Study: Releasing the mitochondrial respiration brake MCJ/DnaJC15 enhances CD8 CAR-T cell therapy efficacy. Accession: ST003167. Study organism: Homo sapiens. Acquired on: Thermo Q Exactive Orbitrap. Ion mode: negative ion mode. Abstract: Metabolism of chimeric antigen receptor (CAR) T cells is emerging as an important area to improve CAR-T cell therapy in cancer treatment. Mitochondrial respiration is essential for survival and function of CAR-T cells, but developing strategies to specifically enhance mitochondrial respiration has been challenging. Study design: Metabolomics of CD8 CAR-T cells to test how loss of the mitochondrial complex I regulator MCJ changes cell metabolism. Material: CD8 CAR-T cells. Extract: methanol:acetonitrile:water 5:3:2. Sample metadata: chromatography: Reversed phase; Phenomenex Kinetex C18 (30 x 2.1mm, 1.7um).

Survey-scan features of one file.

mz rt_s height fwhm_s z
365.034 15 6.5e4 2 -
490.980 15 6.5e4 1 -
380.872 15 6.0e4 2 -
368.864 15 5.8e4 2 -
372.841 15 5.7e4 2 -
172.940 15 5.6e4 2 -
370.861 15 5.4e4 2 -
530.926 15 5.1e4 2 -
430.799 15 5.0e4 2 -
225.061 15 5.0e4 3 -
311.024 15 5.0e4 3 -
538.910 15 4.9e4 1 -
314.882 15 4.8e4 2 -
646.797 15 4.6e4 1 -
376.810 15 4.6e4 3 -
198.088 15 4.4e4 3 -
428.802 15 4.3e4 2 -
472.763 15 4.3e4 1 -
590.882 15 4.3e4 2 -
205.017 15 4.1e4 2 -
380.890 15 3.9e4 1 -
670.822 15 3.9e4 2 -
610.866 15 3.7e4 2 -
644.800 15 3.7e4 1 -
536.913 15 3.6e4 1 -
176.009 15 3.6e4 2 -
554.905 15 3.5e4 2 -
502.999 15 3.5e4 2 -
364.809 15 3.3e4 2 -
414.805 15 3.3e4 1 -
392.909 15 3.3e4 1 -
438.831 15 3.2e4 3 -
438.849 15 3.2e4 1 -
588.885 15 3.1e4 2 -
384.859 15 3.1e4 3 -
596.870 15 3.1e4 1 -
552.908 15 3.0e4 2 -
488.758 15 3.0e4 1 -
648.841 15 3.0e4 1 -
306.898 15 3.0e4 3 -
